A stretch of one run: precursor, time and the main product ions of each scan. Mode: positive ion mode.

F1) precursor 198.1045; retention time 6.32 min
91.050/7915
93.052/1595
96.956/2944
98.063/5645
103.049/8589
104.908/675
107.084/3435
110.028/2515
111.082/3252
112.082/2454
113.039/2147
115.046/2822
121.072/10000
122.074/3005
123.091/2393
126.042/2025
127.072/2332
128.065/2944
136.072/2700
136.883/1288
137.054/2515
137.840/491
137.972/1350
139.079/9878
146.962/2454
155.068/3865
181.072/859

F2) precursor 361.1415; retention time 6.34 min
91.052/838
93.067/664
103.055/1938
104.058/254
121.068/10000
122.070/2019
138.094/1155
180.111/1111
181.114/216

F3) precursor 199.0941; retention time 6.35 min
91.055/2042
92.051/905
93.062/1284
94.064/1053
95.071/1494
96.072/884
98.052/1494
99.051/947
103.052/5894
104.051/1305
113.039/1874
115.054/1705
116.043/842
117.060/2168
119.065/863
121.063/3916
122.058/1031
125.102/989
126.043/3074
127.054/5728
128.054/10000
129.052/2000
130.061/969
131.063/779
136.083/863
139.082/1074
140.058/1095
140.113/1031
146.064/2147
153.058/863
154.069/3115
155.065/4084
169.138/1053
181.091/4863
182.073/1621
195.094/969

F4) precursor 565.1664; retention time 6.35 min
96.056/635
108.053/583
111.086/609
121.082/479
159.138/557
206.107/492
249.174/712
260.092/816
264.031/479
274.092/583
275.079/518
276.056/829
280.056/544
291.143/544
293.095/1153
295.156/492
300.146/570
312.110/531
315.960/518
320.114/622
336.150/10000
337.157/3691
338.115/2449
339.096/1075
341.154/596
384.193/3123
385.208/1593
386.070/4080
387.090/842
388.148/674
389.173/596
412.103/622
413.128/1114
427.100/544
427.206/868
563.296/687

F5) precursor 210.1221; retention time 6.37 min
86.087/1136
91.052/10000
93.062/1221
94.044/1620
96.038/966
98.053/4858
103.063/1136
104.059/710
105.050/881
106.079/2671
107.047/1051
108.043/824
109.089/739
110.031/654
111.046/739
114.023/654
114.107/1562
115.056/8438
115.844/256
116.056/1165
117.054/824
119.052/1818
120.044/1221
121.058/1136
125.105/654
129.087/454
135.066/1477
136.093/938
137.064/6763
138.062/1108
140.052/1080
163.122/1278
183.160/1051
190.021/1108

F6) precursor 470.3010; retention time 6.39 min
114.086/1761
124.112/737
130.069/10000
131.071/1025
136.112/468
153.142/565
227.142/964
228.144/298
244.109/287

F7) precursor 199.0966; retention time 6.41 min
93.065/263
98.059/352
99.033/263
101.042/961
102.044/704
103.057/1313
104.060/525
105.050/362
107.051/342
109.086/243
113.039/585
114.043/649
115.056/798
117.067/515
118.065/253
119.051/362
121.070/699
124.106/263
125.039/327
126.052/2457
127.057/10000
128.052/6279
129.050/2101
130.057/620
131.063/540
136.117/342
145.072/858
146.061/1631
147.062/297
152.050/342
153.062/1863
154.073/3345
155.067/5479
156.075/942
179.071/372
181.079/2969

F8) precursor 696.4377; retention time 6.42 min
153.143/749
181.142/1007
227.155/1552
228.155/243
453.277/10000
454.280/3643
455.282/519

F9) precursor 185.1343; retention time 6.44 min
86.096/982
91.049/1564
92.023/654
95.084/5381
97.060/1345
98.068/728
99.049/1527
105.038/1564
109.075/2255
112.115/10000
113.041/2291
113.127/1746
114.094/4363
115.055/1309
116.067/1127
128.065/800
129.143/1527
142.066/255

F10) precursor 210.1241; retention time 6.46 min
91.052/10000
92.056/1503
94.056/1329
95.055/1041
96.048/578
98.064/4431
99.049/1214
105.053/713
106.069/540
107.068/462
110.006/693
110.050/751
112.012/636
114.091/2351
115.053/5513
115.935/212
116.060/308
116.876/405
119.055/2910
125.072/771
132.059/540
137.060/5146
138.011/983
138.080/424
138.153/1079
138.970/366
142.071/944
151.110/520
168.074/1118
183.152/674

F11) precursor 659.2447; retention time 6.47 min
140.074/1136
280.037/1490
281.062/2323
299.076/3586
321.107/1364
322.085/2703
334.131/1541
341.076/2122
388.110/3057
416.078/1338
421.179/1086
429.128/1212
431.165/1364
432.102/2096
432.312/1364
433.119/2046
434.081/1541
435.077/1666
436.102/2474
450.105/4395
451.112/2450
452.119/1818
453.111/1666
472.152/1919
473.139/1642
474.131/4673
477.230/1515
478.097/1515
506.185/10000
507.197/7021
508.189/2172
512.116/1288
524.226/2627
548.216/3105
549.243/1212
586.348/1439

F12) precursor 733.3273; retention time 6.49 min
281.057/647
299.074/1156
300.073/247
322.088/726
323.100/332
341.062/339
348.107/295
363.115/488
364.095/567
365.124/316
366.130/338
367.118/221
435.149/211
463.139/599
489.181/775
504.176/815
505.182/616
506.188/10000
507.194/6157
508.195/2026
509.197/368
510.188/302
522.185/228
524.199/3447
525.197/1730
526.204/447
548.227/1810
549.225/486
550.224/271

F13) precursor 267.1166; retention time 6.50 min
96.083/1428
98.977/3750
107.085/4641
107.977/3393
109.032/3393
114.057/10000
118.065/1250
121.014/3750
122.007/3125
122.052/4016
125.073/3661
130.069/5802
136.023/2857
136.134/2946
143.077/3927
168.095/1964
227.130/3393
254.925/803
264.851/1160
265.085/3571
265.166/3393

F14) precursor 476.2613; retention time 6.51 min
86.094/1155
91.054/10000
95.053/1254
100.879/1552
103.059/3301
113.024/1815
114.045/1320
120.079/7754
130.093/1287
134.068/1584
143.096/1584
153.133/1617
160.124/1486
227.160/1254
249.122/8647
250.123/1947
251.118/1453
279.140/1320
290.143/8052
291.144/1749
308.089/1221
316.036/1486
318.140/1584
319.102/1617
324.145/1188
363.038/1221
365.129/1353
378.190/1320
389.070/1221
402.040/1320
421.155/1486
430.141/2178
433.099/1188
439.148/1320
460.190/1254
474.177/1815

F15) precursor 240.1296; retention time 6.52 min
91.048/524
97.056/461
103.048/1761
104.048/671
109.096/378
112.108/419
115.057/1279
117.060/765
119.086/576
121.050/356
123.055/430
125.036/461
126.046/598
127.050/1216
128.055/1666
129.048/1279
130.064/734
132.062/514
139.137/356
141.050/378
143.049/493
145.079/1205
146.074/1353
147.072/430
149.112/535
153.068/608
154.067/10000
155.067/6206
156.066/1090
168.088/555
169.062/430
180.067/430
181.081/5586
182.077/671
198.141/409
223.076/388

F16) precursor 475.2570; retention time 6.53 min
91.052/6992
100.038/1058
103.052/1031
110.075/1058
114.096/1727
120.082/7241
121.082/1115
122.061/1170
124.110/1254
125.070/1170
131.074/1142
136.067/3147
160.120/1254
249.126/10000
269.100/1058
277.105/1031
282.159/1031
284.161/1142
287.079/1393
290.156/4233
290.268/1365
291.109/1226
300.135/1254
319.070/1086
319.180/1086
327.076/1198
331.137/1086
388.093/1337
410.106/1058
413.057/2284
418.087/1115
447.210/1421
456.268/1282
457.111/1115
459.127/1115
473.217/1755

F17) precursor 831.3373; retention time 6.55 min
109.085/1506
115.090/1443
265.088/1250
277.981/1538
284.135/1794
285.095/3174
290.060/1282
294.106/1282
301.085/1282
303.104/2275
304.121/1475
304.976/1282
326.122/5161
337.072/1282
343.058/1250
367.193/1315
369.159/1763
381.009/2179
382.095/1346
394.772/1603
411.153/1378
420.104/2212
424.157/1315
434.079/1378
492.225/1699
516.295/1282
530.147/1282
550.083/2244
554.214/2468
605.219/10000
606.217/9937
607.179/2084
621.207/1603
623.208/1859
646.214/2019
759.276/1346

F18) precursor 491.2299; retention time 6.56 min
121.062/883
130.066/1030
153.058/1054
257.081/931
261.237/931
262.118/2279
265.115/2966
266.087/3555
267.092/10000
268.079/1005
272.087/931
289.010/980
294.123/1078
294.989/833
297.099/907
300.163/1005
307.086/1005
308.127/931
315.141/1250
316.121/735
322.103/1054
323.081/907
347.111/1005
374.160/760
379.752/1299
385.105/760
389.114/883
400.217/1741
403.096/760
440.148/784
449.118/809
450.129/980
454.104/784
458.172/931
472.145/883
489.179/1520

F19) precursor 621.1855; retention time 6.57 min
278.990/4741
281.085/3186
283.117/4075
299.064/5483
302.116/3037
306.040/2888
311.102/3110
323.020/2964
329.080/2742
335.027/2742
339.163/3630
348.169/3259
356.099/3630
370.103/3110
377.139/2815
379.119/3037
380.113/4370
393.161/2964
394.025/4963
395.015/2964
396.044/3926
396.158/5405
408.122/2964
413.161/4888
415.042/3630
422.293/3333
426.127/3110
455.226/3186
456.082/3926
507.190/10000
508.174/5186
519.109/3037
525.027/2888
525.226/3777
548.209/4443
605.228/2815

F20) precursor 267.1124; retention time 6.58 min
90.941/547
91.054/2885
92.056/2288
95.060/1741
97.010/1691
97.076/1294
102.044/5672
103.055/2636
104.054/2636
105.054/2190
107.084/1492
107.965/1941
109.018/4179
110.003/1691
116.076/2288
117.060/2985
118.067/2139
120.036/1890
121.011/10000
123.005/1890
125.097/2190
134.915/597
135.032/1294
135.085/1492
136.035/597
149.015/1990
150.048/497
152.047/647
157.046/1840
190.034/2039
191.041/1542
265.123/3333

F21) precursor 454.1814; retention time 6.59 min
86.052/1280
94.063/457
111.108/569
113.067/813
114.088/8158
115.085/620
116.058/437
117.051/488
124.103/1768
125.115/1168
126.131/447
130.067/5051
136.112/1931
143.095/803
153.141/508
154.130/854
170.062/437
174.054/488
178.178/447
227.137/3759
260.120/518
261.112/772
286.119/610
287.903/447
288.116/10000
289.112/2572
290.214/528
292.140/508
306.120/518
313.073/488
333.165/508
340.068/508
343.086/437
436.142/498
437.176/478
452.194/975

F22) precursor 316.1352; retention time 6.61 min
94.061/230
98.068/322
105.043/230
106.058/206
109.079/1061
110.068/221
119.067/230
120.053/211
122.062/341
128.051/850
146.069/1186
170.173/216
252.111/293
253.096/787
254.115/264
265.105/298
267.200/235
270.122/2742
271.125/1215
280.110/518
282.124/259
297.142/216
298.120/10000
299.125/2434
300.118/538
314.123/710

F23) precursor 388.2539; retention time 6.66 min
101.049/717
103.048/520
111.039/1306
119.064/590
121.060/3203
124.090/618
129.049/674
134.058/829
177.113/773
197.126/604
263.085/703
267.073/688
269.093/983
275.125/520
277.089/534
284.138/983
289.052/520
300.157/632
317.080/576
319.219/562
324.152/548
325.076/604
327.212/1755
328.107/703
328.202/941
333.097/506
340.248/646
341.180/674
347.083/1110
350.100/492
352.077/506
369.155/590
370.167/660
371.233/10000
372.232/2795
386.167/562

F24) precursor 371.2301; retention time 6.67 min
102.088/5054
103.085/5592
109.031/5484
110.095/3978
111.038/5163
120.042/8065
121.048/4625
133.055/3978
143.081/4410
171.972/2796
265.160/2905
272.102/3120
282.092/2905
283.132/3978
287.164/3978
291.014/4193
293.170/4840
301.101/3764
302.148/3440
314.138/5810
321.052/3226
323.103/2796
326.151/3334
328.193/4840
331.689/3011
333.128/2905
335.295/4193
337.298/3764
339.115/8386
340.184/2905
352.115/7207
352.227/5054
353.121/4731
354.207/4302
355.113/10000
369.164/7418

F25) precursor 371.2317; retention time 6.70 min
93.031/1605
95.056/2203
107.089/1514
121.059/2431
134.064/1652
211.948/2203
260.150/1514
263.133/1697
269.044/1605
270.139/3166
271.138/1514
283.094/1973
285.100/1468
289.123/1743
290.140/1880
299.076/1652
301.996/2110
308.092/1834
310.067/1743
311.005/2156
311.116/1834
312.161/1834
321.166/1605
325.197/1880
327.197/1652
331.108/2247
336.149/2844
339.086/1514
346.085/2203
350.120/1605
351.149/2064
352.140/1743
353.132/2523
355.120/2110
369.168/10000
369.318/2569

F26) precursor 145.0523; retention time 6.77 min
103.054/2023
112.029/3816
113.032/10000
114.035/2081
127.042/809

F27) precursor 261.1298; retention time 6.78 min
91.053/1002
95.057/260
96.044/202
98.047/416
103.055/7607
104.059/761
105.071/345
107.050/585
114.056/331
115.056/255
120.083/10000
121.085/934
132.081/256

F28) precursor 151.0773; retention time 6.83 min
91.051/10000
93.065/3728
110.054/2373
114.940/847
119.048/2260
125.107/2090

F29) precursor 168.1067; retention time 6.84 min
89.031/726
91.055/1469
96.039/867
111.088/1168
113.039/655
114.920/319
115.059/10000
115.151/336
116.048/1239
118.042/726
122.058/1398
122.109/832
123.093/867
129.046/761
142.068/673

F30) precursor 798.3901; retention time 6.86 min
120.081/514
261.126/10000
262.128/2993
263.133/333
283.112/202
521.247/3389
522.251/2407
523.252/513
540.179/392
541.188/254

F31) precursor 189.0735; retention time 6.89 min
89.040/4233
89.992/544
91.048/1881
98.013/1064
100.106/767
103.044/2030
110.011/1015
110.993/1262
115.974/223
116.051/10000
117.046/594
118.051/1387
124.094/842
128.116/1064
129.046/1064
130.045/1114
134.088/718
144.052/1238
171.112/396
172.038/817

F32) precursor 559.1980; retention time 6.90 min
96.092/1057
97.071/1246
105.080/1246
123.017/1246
160.116/1138
261.138/1599
264.144/1030
265.081/1030
266.092/1165
273.141/1138
283.077/3225
285.112/1761
288.124/1490
297.082/2737
299.084/10000
300.105/1708
301.098/4851
302.147/5474
304.127/1111
317.120/1328
318.215/1111
329.233/1328
347.126/2520
352.087/1111
373.129/2466
402.116/1437
402.258/1273
410.045/1355
411.217/1409
415.112/1517
416.079/1057
446.218/1273
468.078/1219
491.159/1193
515.296/1084
526.294/1193

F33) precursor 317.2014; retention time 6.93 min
99.044/679
102.892/503
103.046/870
105.038/1332
108.089/462
109.077/10000
110.066/3682
111.115/462
120.028/462
120.076/408
124.110/435
125.071/585
128.051/1006
129.072/462
143.063/544
256.074/503
271.121/2826
272.090/843
273.076/557
273.215/489
281.135/476
282.056/679
282.251/408
283.126/3030
284.111/1958
287.063/503
289.152/612
290.153/557
291.125/1549
297.107/571
298.113/1754
299.095/1291
300.089/1386
301.148/639
302.191/557
315.162/2106

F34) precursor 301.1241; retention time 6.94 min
264.090/519
265.097/348
282.120/456
283.111/10000
284.111/1198
285.116/385

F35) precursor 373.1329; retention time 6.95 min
105.095/3871
108.049/3871
110.045/2043
121.064/3817
123.066/2043
133.067/2474
136.080/2365
137.054/2474
138.043/2205
146.058/4086
149.055/2043
164.079/8280
165.081/2259
168.062/2580
255.136/4517
262.072/2205
278.071/2097
285.158/2097
293.150/2365
310.164/1989
315.108/2580
316.041/2311
318.149/2474
319.088/2849
327.150/2097
328.106/3817
335.065/2043
337.139/6073
343.047/2420
349.124/1989
354.142/3334
354.229/2420
355.131/10000
356.085/2687
357.156/2043
371.114/2259

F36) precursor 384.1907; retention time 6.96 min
120.049/3989
121.047/1871
122.070/1822
125.070/2167
130.165/2364
158.086/2216
203.105/1723
265.069/1675
272.051/2315
275.211/2315
293.108/2906
304.130/1871
308.137/1675
313.160/3201
317.061/3497
319.135/1723
321.131/1675
324.095/3644
325.119/2315
331.209/1871
335.075/2758
336.145/2364
338.191/3250
339.138/1822
343.086/1675
345.053/2019
347.073/1675
349.101/2364
356.201/2068
363.083/2265
364.166/1921
366.175/10000
366.359/1871
369.118/2118
381.189/1921
382.159/7636

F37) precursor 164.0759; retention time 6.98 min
89.031/289
91.051/859
92.047/532
94.057/745
95.034/10000
96.042/1520
97.036/258
100.024/334
105.071/1193
106.068/342
107.070/304
108.040/722
109.050/676
110.062/289
113.031/304
116.054/296
117.080/654
118.068/1550
120.048/3950
121.052/2788
122.056/821
128.048/365
134.089/289
135.102/365
136.075/676
146.064/699
149.054/844

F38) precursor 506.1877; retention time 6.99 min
98.092/1541
121.064/498
132.038/533
135.061/699
254.115/498
261.118/948
262.117/1279
267.089/829
278.082/545
282.082/533
283.096/1908
286.081/628
287.164/509
298.104/1279
299.069/770
317.267/533
319.073/521
322.086/663
338.080/533
339.197/509
343.110/1161
346.107/628
355.163/557
359.899/509
369.213/782
382.095/545
434.094/509
450.136/687
461.182/2097
462.193/877
481.271/2783
482.309/533
487.123/580
489.203/1730
504.190/1090
506.186/10000

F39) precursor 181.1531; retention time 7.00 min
89.032/367
91.052/2690
93.051/489
93.972/281
94.036/831
95.069/464
101.946/244
103.053/5146
104.080/232
105.054/513
108.063/489
110.078/379
112.029/513
114.031/526
115.055/7690
115.887/403
116.056/1431
121.067/10000
122.069/1699
129.055/892
131.067/403
132.053/355
140.059/892
142.058/501
151.050/367
164.018/318

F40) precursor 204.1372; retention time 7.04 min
92.023/283
109.053/295
119.037/3909
136.065/10000
137.060/1005
148.065/769

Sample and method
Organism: Micromonospora aurantiaca
Acquired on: micrOTOF-Q II
Study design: Marine bacterial isolates were grown in A1 liquid medium and extracted with ethyl acetate for molecular networking. The runs cover different isolates plus a medium control.
Preparation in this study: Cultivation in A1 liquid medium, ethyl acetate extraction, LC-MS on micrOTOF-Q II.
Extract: ethyl acetate
Material: culture extract
Medium: A1 liquid medium
Title: Dataset Creation from GNPS Molcular Networking - LOTE03
